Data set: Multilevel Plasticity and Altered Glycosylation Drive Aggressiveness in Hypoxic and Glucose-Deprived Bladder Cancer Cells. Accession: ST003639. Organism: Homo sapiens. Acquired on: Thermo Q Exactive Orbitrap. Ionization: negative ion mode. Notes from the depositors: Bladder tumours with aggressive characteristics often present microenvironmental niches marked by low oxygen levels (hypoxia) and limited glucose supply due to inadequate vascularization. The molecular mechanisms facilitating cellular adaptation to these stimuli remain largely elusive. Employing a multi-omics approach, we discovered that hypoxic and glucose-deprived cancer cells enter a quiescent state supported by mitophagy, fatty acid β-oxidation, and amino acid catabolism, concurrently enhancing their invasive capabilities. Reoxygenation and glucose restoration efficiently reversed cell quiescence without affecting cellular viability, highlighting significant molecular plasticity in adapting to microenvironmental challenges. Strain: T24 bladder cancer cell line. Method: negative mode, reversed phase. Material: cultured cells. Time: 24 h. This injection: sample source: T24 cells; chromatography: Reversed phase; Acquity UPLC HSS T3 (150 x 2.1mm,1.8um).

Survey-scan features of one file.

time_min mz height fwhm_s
15.71 257.9552 1.2e5 17
15.71 289.0076 1.0e5 15
15.71 183.9539 9.5e4 8
15.73 267.9720 5.8e5 11
15.73 196.9438 4.3e5 14
15.73 194.9898 3.9e5 28
15.73 151.0314 3.8e5 11
15.73 161.8842 3.7e5 14
15.73 170.9458 3.0e5 18
15.73 150.9315 2.7e5 18
15.73 164.8357 2.6e5 14
15.73 146.0034 2.4e5 11
15.73 178.9957 2.3e5 22
15.73 242.9349 2.3e5 15
15.73 248.9132 2.3e5 17
15.73 257.0004 2.1e5 8
15.73 316.8022 2.0e5 14
15.73 284.9187 2.0e5 17
15.73 220.9885 1.8e5 15
15.73 268.9536 1.7e5 11
15.73 173.9984 1.7e5 8
15.73 141.9591 1.6e5 11
15.73 229.0052 1.4e5 6
15.73 240.9239 1.4e5 17
15.73 198.9410 1.4e5 14
15.73 242.9177 1.3e5 14
15.73 165.8918 1.3e5 6
15.73 288.9281 1.3e5 13
15.73 395.8425 1.2e5 14
15.73 278.9434 1.0e5 11
15.73 240.8302 1.0e5 8
15.75 300.8911 5.7e5 18
15.75 185.9495 4.3e5 21
15.75 236.9690 3.3e5 15
15.75 197.8524 3.2e5 17
15.75 270.9299 2.9e5 14
15.75 368.8447 2.3e5 14
15.75 192.9105 2.1e5 12
15.75 207.9656 1.9e5 8
15.75 206.9833 1.9e5 13
